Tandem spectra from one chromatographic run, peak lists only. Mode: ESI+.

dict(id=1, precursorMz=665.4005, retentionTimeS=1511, mz_array=np.array([86.097, 87.100, 201.123, 294.280, 312.290, 313.293, 325.065, 326.172, 340.285, 341.289, 348.160, 461.244]), intensity_array=np.array([83, 5, 3, 5, 100, 21, 4, 3, 38, 9, 4, 3]))

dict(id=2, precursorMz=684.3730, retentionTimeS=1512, mz_array=np.array([86.097, 312.291, 356.060, 357.064, 418.218, 450.216, 514.738, 602.844, 603.345, 634.842, 635.343, 652.377, 652.879, 653.380, 653.882, 675.370, 675.874, 684.377]), intensity_array=np.array([7, 11, 19, 5, 4, 7, 4, 11, 8, 13, 8, 88, 63, 24, 9, 6, 5, 100]))

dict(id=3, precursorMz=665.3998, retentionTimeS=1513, mz_array=np.array([86.097, 87.100, 294.280, 312.290, 313.294, 325.065, 326.172, 340.285, 341.289, 348.160, 461.244, 552.366]), intensity_array=np.array([85, 4, 6, 100, 22, 5, 4, 39, 10, 5, 3, 4]))

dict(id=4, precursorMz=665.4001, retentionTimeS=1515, mz_array=np.array([86.097, 87.100, 294.280, 312.290, 313.294, 325.066, 326.172, 340.285, 341.290, 348.160, 461.244, 552.367]), intensity_array=np.array([81, 5, 4, 100, 20, 4, 3, 39, 10, 5, 3, 4]))

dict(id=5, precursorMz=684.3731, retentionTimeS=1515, mz_array=np.array([86.096, 312.290, 327.080, 356.059, 357.062, 358.058, 418.216, 450.216, 602.843, 603.344, 634.841, 635.344, 652.377, 652.878, 653.380, 653.883, 675.370, 684.377]), intensity_array=np.array([10, 14, 9, 99, 30, 8, 6, 9, 11, 7, 13, 9, 97, 65, 31, 8, 7, 100]))

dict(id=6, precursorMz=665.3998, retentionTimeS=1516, mz_array=np.array([86.097, 87.100, 201.124, 294.280, 312.290, 313.293, 325.065, 326.172, 340.286, 341.289, 348.159, 552.366]), intensity_array=np.array([70, 4, 3, 5, 100, 21, 4, 3, 38, 8, 5, 4]))

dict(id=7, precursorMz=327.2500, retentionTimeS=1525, mz_array=np.array([71.086, 85.101, 120.045, 137.006, 178.032, 179.038, 189.044, 190.032, 191.037, 233.070, 251.080, 275.153, 277.096, 297.090, 307.054, 315.101, 321.121, 327.251]), intensity_array=np.array([3, 2, 12, 2, 6, 2, 3, 16, 3, 9, 2, 2, 7, 2, 5, 2, 4, 100]))

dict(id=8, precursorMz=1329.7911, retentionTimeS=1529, mz_array=np.array([552.365, 665.355, 665.449, 666.358, 666.453, 778.439, 796.545, 843.467, 861.477, 862.480, 863.479, 972.508, 990.519, 991.522, 992.523, 1311.786, 1312.787, 1329.796]), intensity_array=np.array([9, 83, 27, 26, 15, 24, 13, 10, 100, 49, 15, 10, 76, 40, 17, 25, 17, 88]))

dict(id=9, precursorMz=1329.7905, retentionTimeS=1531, mz_array=np.array([665.355, 665.449, 666.358, 666.452, 778.440, 779.442, 796.545, 861.476, 862.480, 863.479, 972.508, 990.519, 991.522, 992.521, 1311.785, 1312.788, 1313.791, 1329.797]), intensity_array=np.array([59, 22, 23, 8, 20, 8, 11, 83, 39, 14, 10, 70, 37, 15, 25, 19, 10, 100]))

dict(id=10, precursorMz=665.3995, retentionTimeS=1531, mz_array=np.array([86.097, 87.100, 213.088, 294.280, 312.290, 313.294, 326.172, 334.144, 340.285, 341.289, 348.160, 352.154, 461.244, 465.239, 534.259, 552.271, 552.366]), intensity_array=np.array([71, 4, 4, 5, 100, 22, 4, 4, 40, 9, 5, 8, 3, 5, 3, 7, 9]))

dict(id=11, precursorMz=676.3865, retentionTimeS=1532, mz_array=np.array([72.081, 86.097, 294.280, 312.290, 313.294, 340.285, 341.289, 506.751, 552.366, 574.250, 626.853, 644.389, 644.890, 645.390, 676.388]), intensity_array=np.array([3, 51, 4, 100, 21, 29, 6, 4, 3, 4, 3, 11, 10, 7, 21]))

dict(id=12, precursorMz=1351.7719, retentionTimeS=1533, mz_array=np.array([665.356, 665.449, 666.356, 684.376, 684.877, 685.378, 685.880, 861.475, 862.479, 990.517, 991.524, 1287.776, 1311.787, 1329.796, 1330.801, 1331.802, 1332.805, 1351.778]), intensity_array=np.array([4, 2, 2, 7, 6, 4, 2, 7, 4, 5, 4, 3, 2, 7, 9, 4, 2, 100]))

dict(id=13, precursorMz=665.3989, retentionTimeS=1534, mz_array=np.array([86.096, 87.100, 213.087, 294.280, 312.290, 313.294, 326.171, 334.144, 340.285, 341.289, 348.159, 352.155, 461.245, 465.239, 552.271, 552.366, 553.369]), intensity_array=np.array([67, 4, 4, 4, 100, 21, 5, 4, 38, 9, 5, 8, 4, 4, 7, 9, 3]))

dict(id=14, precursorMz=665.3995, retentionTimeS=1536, mz_array=np.array([86.097, 87.100, 213.087, 294.280, 312.290, 313.293, 326.172, 334.144, 340.285, 341.288, 348.159, 352.155, 461.243, 465.238, 552.270, 552.365, 553.369]), intensity_array=np.array([73, 4, 3, 5, 100, 22, 5, 4, 39, 10, 5, 8, 3, 5, 7, 8, 3]))

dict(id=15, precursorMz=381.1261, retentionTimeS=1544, mz_array=np.array([91.054, 125.042, 244.079, 245.083, 246.076]), intensity_array=np.array([5, 11, 100, 17, 4]))

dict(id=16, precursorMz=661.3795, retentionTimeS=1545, mz_array=np.array([86.096, 294.278, 312.290, 313.294, 326.171, 340.286, 341.289, 427.220, 491.743, 503.118, 521.129, 521.456, 522.131, 522.461, 523.132, 523.472, 617.868, 661.383]), intensity_array=np.array([68, 7, 100, 25, 7, 32, 8, 15, 7, 12, 38, 16, 22, 6, 10, 6, 8, 69]))

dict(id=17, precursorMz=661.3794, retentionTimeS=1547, mz_array=np.array([86.097, 312.290, 313.294, 326.172, 340.285, 341.288, 427.223, 491.744, 503.119, 521.128, 521.457, 522.131, 523.133, 617.867, 618.369, 652.380, 652.879, 661.383]), intensity_array=np.array([59, 77, 22, 6, 29, 8, 16, 6, 7, 24, 13, 16, 6, 13, 11, 12, 9, 100]))

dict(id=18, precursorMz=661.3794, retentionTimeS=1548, mz_array=np.array([86.096, 312.291, 313.294, 340.285, 341.290, 427.222, 427.726, 491.743, 521.129, 521.457, 522.131, 551.345, 608.860, 617.866, 618.368, 652.376, 652.878, 661.382]), intensity_array=np.array([49, 54, 14, 20, 5, 12, 6, 5, 14, 12, 8, 5, 6, 10, 10, 12, 6, 100]))

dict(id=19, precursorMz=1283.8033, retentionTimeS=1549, mz_array=np.array([552.365, 619.367, 620.370, 665.449, 666.451, 732.451, 768.511, 778.530, 815.489, 816.492, 926.521, 944.531, 945.534, 946.535, 950.620, 1265.798, 1266.807, 1283.805]), intensity_array=np.array([18, 77, 21, 68, 26, 25, 16, 16, 64, 34, 16, 100, 54, 20, 24, 20, 17, 68]))

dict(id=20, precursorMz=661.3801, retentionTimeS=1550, mz_array=np.array([86.097, 87.100, 312.290, 313.294, 325.066, 340.285, 341.288, 427.221, 427.724, 521.127, 521.457, 522.135, 522.462, 523.471, 552.364, 617.867, 652.374, 661.383]), intensity_array=np.array([77, 7, 100, 28, 8, 35, 8, 13, 7, 19, 31, 7, 9, 8, 7, 9, 10, 93]))

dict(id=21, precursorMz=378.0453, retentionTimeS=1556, mz_array=np.array([224.041, 234.005, 235.007, 259.010, 260.013, 261.007, 262.000, 378.047]), intensity_array=np.array([1, 19, 2, 10, 1, 3, 5, 100]))

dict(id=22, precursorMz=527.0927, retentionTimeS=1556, mz_array=np.array([390.047, 391.050, 392.044, 393.047]), intensity_array=np.array([100, 26, 35, 9]))

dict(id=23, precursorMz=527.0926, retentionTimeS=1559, mz_array=np.array([390.047, 391.050, 392.044, 393.047]), intensity_array=np.array([100, 28, 39, 8]))

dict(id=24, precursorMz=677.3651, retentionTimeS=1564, mz_array=np.array([86.096, 312.291, 313.291, 324.034, 325.065, 327.079, 333.988, 338.306, 340.285, 356.059, 357.066, 381.037, 382.038, 390.993, 412.211, 535.470, 645.373, 645.869]), intensity_array=np.array([25, 39, 10, 13, 9, 11, 6, 7, 7, 100, 7, 44, 10, 6, 7, 11, 11, 5]))

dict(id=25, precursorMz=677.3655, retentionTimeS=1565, mz_array=np.array([86.097, 258.059, 297.242, 312.291, 313.292, 325.065, 327.081, 340.283, 340.321, 341.287, 348.052, 356.059, 357.063, 381.036, 535.474, 595.833, 645.368, 645.872]), intensity_array=np.array([21, 4, 6, 23, 10, 7, 12, 10, 5, 5, 4, 100, 17, 22, 9, 5, 9, 6]))

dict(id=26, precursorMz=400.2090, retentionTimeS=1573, mz_array=np.array([254.284, 255.288, 258.279, 281.173, 282.175, 282.316, 283.319, 284.323, 286.313, 340.189, 341.155, 341.192, 380.427, 381.430, 398.437, 400.210]), intensity_array=np.array([48, 8, 4, 40, 5, 100, 34, 4, 5, 12, 4, 4, 6, 3, 56, 14]))

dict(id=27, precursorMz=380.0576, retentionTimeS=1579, mz_array=np.array([233.021, 234.005, 234.024, 235.016, 261.015, 261.999, 378.047]), intensity_array=np.array([100, 25, 14, 10, 4, 7, 25]))

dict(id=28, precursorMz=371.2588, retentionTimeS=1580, mz_array=np.array([190.033, 202.064, 203.071, 204.075, 205.066, 371.261]), intensity_array=np.array([5, 30, 100, 9, 4, 24]))

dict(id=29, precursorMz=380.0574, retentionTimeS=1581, mz_array=np.array([233.021, 234.005, 234.023, 235.016, 261.015, 262.000, 378.047]), intensity_array=np.array([100, 26, 13, 9, 3, 7, 25]))

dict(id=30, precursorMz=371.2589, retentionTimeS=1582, mz_array=np.array([202.064, 203.072, 204.075, 205.067, 371.260]), intensity_array=np.array([33, 100, 10, 3, 31]))

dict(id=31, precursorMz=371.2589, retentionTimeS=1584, mz_array=np.array([202.064, 203.072, 204.075, 205.069, 371.260]), intensity_array=np.array([38, 100, 10, 5, 30]))

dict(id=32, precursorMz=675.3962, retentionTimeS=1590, mz_array=np.array([86.096, 205.118, 307.056, 310.274, 312.290, 325.065, 326.171, 338.270, 340.285, 349.063, 356.279, 371.259, 417.259, 511.041, 535.478, 555.235, 556.239, 665.449]), intensity_array=np.array([30, 18, 17, 17, 36, 38, 23, 22, 25, 16, 16, 19, 23, 17, 16, 100, 45, 18]))

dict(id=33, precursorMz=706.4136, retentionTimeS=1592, mz_array=np.array([86.097, 239.238, 307.055, 312.291, 325.065, 326.068, 327.075, 333.989, 340.288, 355.282, 383.052, 563.506, 564.507, 565.512, 566.513, 570.062, 703.089, 704.092]), intensity_array=np.array([4, 6, 7, 5, 42, 11, 4, 7, 6, 6, 10, 13, 100, 50, 17, 4, 11, 6]))

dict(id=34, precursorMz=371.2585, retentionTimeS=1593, mz_array=np.array([202.064, 203.071, 204.075, 205.068, 371.259]), intensity_array=np.array([31, 100, 10, 5, 32]))

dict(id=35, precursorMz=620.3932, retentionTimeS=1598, mz_array=np.array([86.097, 87.100, 201.124, 256.228, 257.231, 284.223, 285.226, 314.208, 318.203, 326.171, 381.036, 382.044, 449.237, 450.240, 496.303, 609.388, 617.425, 618.428]), intensity_array=np.array([100, 6, 7, 94, 16, 37, 7, 7, 6, 9, 6, 10, 12, 8, 18, 13, 18, 22]))

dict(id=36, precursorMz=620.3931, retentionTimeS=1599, mz_array=np.array([86.097, 87.100, 201.123, 256.228, 257.231, 284.223, 285.226, 314.208, 326.172, 381.038, 382.044, 449.237, 450.241, 496.304, 497.307, 609.388, 617.425, 618.429]), intensity_array=np.array([100, 5, 6, 86, 15, 33, 7, 6, 9, 6, 7, 13, 7, 14, 5, 13, 20, 23]))

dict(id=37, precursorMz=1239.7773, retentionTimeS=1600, mz_array=np.array([496.303, 609.387, 610.390, 627.397, 631.404, 632.407, 740.482, 744.489, 809.508, 827.524, 828.528, 922.587, 923.590, 956.567, 957.570, 1221.772, 1222.774, 1239.783]), intensity_array=np.array([30, 100, 35, 28, 78, 26, 36, 29, 23, 71, 33, 41, 24, 64, 32, 36, 23, 78]))

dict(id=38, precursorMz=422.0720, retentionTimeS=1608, mz_array=np.array([242.118, 243.121, 282.095, 283.098, 390.047, 391.050, 392.044, 393.047, 422.073]), intensity_array=np.array([46, 13, 11, 4, 100, 24, 34, 7, 10]))

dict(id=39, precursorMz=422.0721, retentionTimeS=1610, mz_array=np.array([242.118, 243.121, 282.095, 283.098, 372.093, 390.047, 391.050, 392.044, 393.047, 422.073]), intensity_array=np.array([34, 12, 11, 3, 3, 100, 24, 36, 8, 10]))

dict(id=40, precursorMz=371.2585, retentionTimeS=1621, mz_array=np.array([91.054, 165.070, 166.078, 181.102, 202.064, 203.072, 204.075, 205.068, 243.058, 256.125, 261.068, 262.071, 279.078, 369.126]), intensity_array=np.array([5, 4, 11, 6, 6, 100, 9, 4, 12, 8, 23, 5, 10, 90]))

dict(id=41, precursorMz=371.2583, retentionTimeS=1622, mz_array=np.array([166.078, 181.101, 202.064, 203.071, 204.075, 205.068, 243.057, 256.125, 261.068, 279.079, 369.126]), intensity_array=np.array([7, 4, 6, 100, 8, 5, 9, 5, 15, 7, 61]))

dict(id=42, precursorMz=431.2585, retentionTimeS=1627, mz_array=np.array([190.033, 219.036, 221.017, 237.047, 263.072, 293.137, 306.159, 307.055, 369.126, 370.128, 391.108, 392.111, 403.199, 429.320, 431.261]), intensity_array=np.array([3, 5, 5, 4, 11, 4, 8, 4, 5, 6, 12, 4, 5, 100, 15]))

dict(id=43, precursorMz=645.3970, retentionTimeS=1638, mz_array=np.array([86.096, 87.100, 201.123, 266.247, 284.259, 285.262, 310.275, 312.254, 312.290, 313.259, 327.232, 340.286, 341.267, 342.271]), intensity_array=np.array([74, 4, 3, 5, 100, 18, 4, 31, 7, 6, 4, 4, 14, 4]))

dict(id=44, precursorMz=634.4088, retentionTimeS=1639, mz_array=np.array([86.097, 87.100, 201.124, 213.087, 266.249, 284.259, 285.262, 312.254, 313.258, 314.208, 318.203, 326.172, 327.234, 328.237, 329.236, 431.286, 518.321, 524.334]), intensity_array=np.array([100, 5, 5, 4, 5, 76, 15, 33, 8, 4, 4, 7, 57, 23, 7, 3, 4, 7]))

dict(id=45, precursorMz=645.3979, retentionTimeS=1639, mz_array=np.array([86.096, 201.124, 266.249, 284.259, 285.261, 312.254, 312.290, 313.258, 327.231, 340.285, 341.267]), intensity_array=np.array([68, 4, 6, 100, 20, 30, 7, 5, 3, 3, 7]))

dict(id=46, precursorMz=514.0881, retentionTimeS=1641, mz_array=np.array([349.065, 361.065, 362.071, 363.076, 377.042, 395.053, 396.056, 397.053, 514.090]), intensity_array=np.array([6, 45, 37, 9, 3, 100, 21, 6, 20]))

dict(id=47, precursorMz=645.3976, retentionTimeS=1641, mz_array=np.array([72.081, 86.096, 87.100, 89.060, 266.249, 284.259, 285.262, 312.254, 312.290, 313.258, 340.287, 540.299]), intensity_array=np.array([3, 70, 4, 3, 4, 100, 22, 24, 14, 5, 6, 3]))

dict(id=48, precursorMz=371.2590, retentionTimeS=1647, mz_array=np.array([202.064, 203.072, 204.075, 205.068, 225.049, 371.260]), intensity_array=np.array([26, 100, 10, 5, 9, 34]))

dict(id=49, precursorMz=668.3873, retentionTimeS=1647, mz_array=np.array([86.097, 89.060, 307.053, 312.290, 313.294, 325.065, 340.285, 340.321, 349.060, 366.298, 368.317, 371.259, 372.262, 373.262, 664.468, 665.473, 666.474, 668.389]), intensity_array=np.array([32, 5, 4, 32, 5, 11, 11, 5, 8, 5, 5, 100, 19, 5, 6, 12, 5, 8]))

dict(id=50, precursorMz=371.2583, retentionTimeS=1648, mz_array=np.array([202.064, 203.071, 204.075, 205.068, 371.260]), intensity_array=np.array([27, 100, 9, 4, 38]))

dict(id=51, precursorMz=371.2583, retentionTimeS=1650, mz_array=np.array([202.064, 203.072, 204.075, 205.068, 371.260]), intensity_array=np.array([27, 100, 9, 4, 37]))

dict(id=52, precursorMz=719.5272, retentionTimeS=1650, mz_array=np.array([203.072, 371.260, 372.263, 373.260]), intensity_array=np.array([11, 100, 27, 6]))

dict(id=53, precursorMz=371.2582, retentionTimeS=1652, mz_array=np.array([153.089, 202.064, 203.072, 204.075, 205.068, 371.260]), intensity_array=np.array([3, 28, 100, 10, 5, 39]))

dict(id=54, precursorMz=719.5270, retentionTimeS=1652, mz_array=np.array([203.072, 371.260, 372.263, 373.260]), intensity_array=np.array([13, 100, 30, 7]))

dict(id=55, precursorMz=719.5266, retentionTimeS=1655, mz_array=np.array([203.072, 371.260, 372.263, 373.259]), intensity_array=np.array([16, 100, 37, 9]))

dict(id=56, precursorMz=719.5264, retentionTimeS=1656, mz_array=np.array([203.072, 371.260, 372.263, 373.260]), intensity_array=np.array([17, 100, 37, 9]))

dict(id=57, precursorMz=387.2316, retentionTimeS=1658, mz_array=np.array([69.069, 71.085, 91.054, 120.046, 178.034, 181.972, 184.003, 190.031, 194.940, 197.069, 203.070, 206.027, 214.087, 219.066, 234.004, 296.334, 385.293, 387.236]), intensity_array=np.array([17, 14, 35, 35, 47, 26, 17, 46, 16, 16, 16, 17, 24, 22, 25, 30, 100, 41]))

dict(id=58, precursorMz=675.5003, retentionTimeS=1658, mz_array=np.array([203.072, 371.260, 372.263, 373.259]), intensity_array=np.array([11, 100, 23, 6]))

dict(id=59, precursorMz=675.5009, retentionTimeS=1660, mz_array=np.array([203.072, 371.260, 372.263, 373.259]), intensity_array=np.array([11, 100, 22, 5]))

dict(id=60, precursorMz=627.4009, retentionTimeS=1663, mz_array=np.array([86.097, 201.124, 213.088, 231.032, 284.259, 285.262, 296.197, 312.156, 312.254, 313.258, 314.209, 318.203, 327.233, 328.237, 371.260, 372.263, 524.333, 623.402]), intensity_array=np.array([98, 8, 5, 9, 95, 12, 7, 5, 33, 8, 7, 5, 35, 6, 100, 14, 9, 11]))

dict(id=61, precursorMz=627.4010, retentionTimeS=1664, mz_array=np.array([86.096, 87.100, 201.124, 213.087, 284.259, 285.263, 296.197, 312.156, 312.254, 313.257, 314.208, 327.233, 371.260, 372.263, 383.230, 524.333, 623.401, 624.406]), intensity_array=np.array([100, 4, 7, 4, 93, 19, 4, 7, 32, 7, 5, 13, 30, 5, 4, 11, 12, 5]))

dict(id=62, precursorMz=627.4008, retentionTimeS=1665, mz_array=np.array([86.096, 87.100, 201.124, 213.088, 266.249, 284.259, 285.263, 296.198, 312.156, 312.254, 313.257, 314.208, 318.204, 371.261, 524.334, 525.337, 623.403, 624.405]), intensity_array=np.array([100, 6, 7, 5, 3, 79, 16, 4, 9, 33, 7, 5, 4, 8, 12, 4, 13, 5]))

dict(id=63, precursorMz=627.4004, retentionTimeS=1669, mz_array=np.array([86.097, 87.100, 201.124, 213.088, 266.248, 284.259, 285.262, 296.198, 312.156, 312.254, 313.258, 314.208, 318.203, 500.309, 524.334, 525.337, 623.403, 624.405]), intensity_array=np.array([100, 5, 5, 3, 3, 67, 13, 4, 7, 27, 6, 4, 3, 4, 12, 4, 14, 5]))

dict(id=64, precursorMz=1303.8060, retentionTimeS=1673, mz_array=np.array([516.303, 552.363, 629.387, 665.448, 666.450, 683.459, 796.543, 797.544, 865.564, 883.577, 956.569, 978.650, 979.652, 1109.739, 1110.747, 1300.820, 1301.820, 1303.810]), intensity_array=np.array([2, 2, 4, 7, 2, 4, 6, 2, 3, 1, 2, 6, 2, 3, 2, 4, 3, 100]))

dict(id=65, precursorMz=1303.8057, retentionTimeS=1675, mz_array=np.array([516.304, 629.387, 631.400, 651.432, 665.450, 666.451, 683.460, 684.464, 796.543, 865.568, 883.577, 978.652, 979.649, 1109.741, 1276.799, 1293.823, 1301.819, 1303.811]), intensity_array=np.array([3, 3, 2, 2, 5, 2, 4, 2, 5, 2, 1, 6, 3, 2, 1, 2, 2, 100]))

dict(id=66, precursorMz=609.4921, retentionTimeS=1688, mz_array=np.array([77.005, 263.205, 264.207, 265.201, 305.251, 306.254, 307.249]), intensity_array=np.array([4, 100, 43, 12, 95, 21, 5]))

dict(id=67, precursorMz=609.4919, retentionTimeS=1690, mz_array=np.array([77.005, 263.204, 264.207, 265.201, 305.251, 306.254, 307.249]), intensity_array=np.array([4, 100, 45, 13, 96, 21, 5]))

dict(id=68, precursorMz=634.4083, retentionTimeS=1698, mz_array=np.array([327.233, 328.237, 329.232]), intensity_array=np.array([100, 43, 13]))

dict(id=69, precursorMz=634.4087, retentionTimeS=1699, mz_array=np.array([86.096, 327.233, 328.237, 329.232]), intensity_array=np.array([4, 100, 42, 12]))

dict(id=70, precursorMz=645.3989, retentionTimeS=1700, mz_array=np.array([86.097, 87.100, 226.217, 284.260, 294.279, 312.290, 313.294, 314.208, 314.298, 316.232, 327.235, 340.286, 341.290, 343.208, 344.212, 345.205, 512.271, 552.364]), intensity_array=np.array([92, 3, 12, 3, 7, 100, 25, 3, 3, 3, 11, 31, 6, 20, 5, 3, 4, 4]))

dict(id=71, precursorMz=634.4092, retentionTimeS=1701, mz_array=np.array([86.096, 327.233, 328.237, 329.232]), intensity_array=np.array([5, 100, 39, 12]))

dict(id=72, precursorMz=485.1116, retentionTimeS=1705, mz_array=np.array([223.065, 224.065, 225.042, 225.061, 227.043, 253.141, 282.053, 283.051, 287.007, 299.063, 300.063, 301.059, 302.065, 307.055, 327.233, 372.180, 472.125, 485.113]), intensity_array=np.array([7, 4, 3, 8, 4, 3, 2, 4, 3, 5, 3, 11, 3, 5, 9, 6, 4, 100]))

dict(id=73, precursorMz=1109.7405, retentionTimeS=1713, mz_array=np.array([326.171, 340.286, 445.302, 552.366, 553.370, 558.387, 559.391, 623.415, 641.425, 642.428, 665.450, 666.453, 683.460, 752.454, 770.468, 771.472, 778.532, 796.545]), intensity_array=np.array([15, 26, 15, 47, 23, 59, 22, 33, 100, 40, 99, 39, 16, 25, 71, 29, 19, 18]))

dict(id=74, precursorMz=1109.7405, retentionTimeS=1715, mz_array=np.array([340.285, 409.282, 427.292, 445.303, 552.365, 553.367, 558.387, 559.391, 623.414, 641.424, 642.428, 665.450, 666.451, 683.461, 752.456, 770.465, 771.470, 796.543]), intensity_array=np.array([23, 16, 14, 20, 48, 19, 62, 15, 35, 100, 35, 91, 35, 18, 31, 67, 27, 18]))

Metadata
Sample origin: Pseudomonas protegens
Mass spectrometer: maXis
Preparation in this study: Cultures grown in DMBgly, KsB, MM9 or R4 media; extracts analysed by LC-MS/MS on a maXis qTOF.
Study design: Paired omics dataset of Pseudomonas, Streptomyces and Nocardia strains grown in different media, with medium controls and blanks. Metabolites were profiled by LC-MS for molecular networking.
Medium: DMBgly
Strain: Pf5
Study: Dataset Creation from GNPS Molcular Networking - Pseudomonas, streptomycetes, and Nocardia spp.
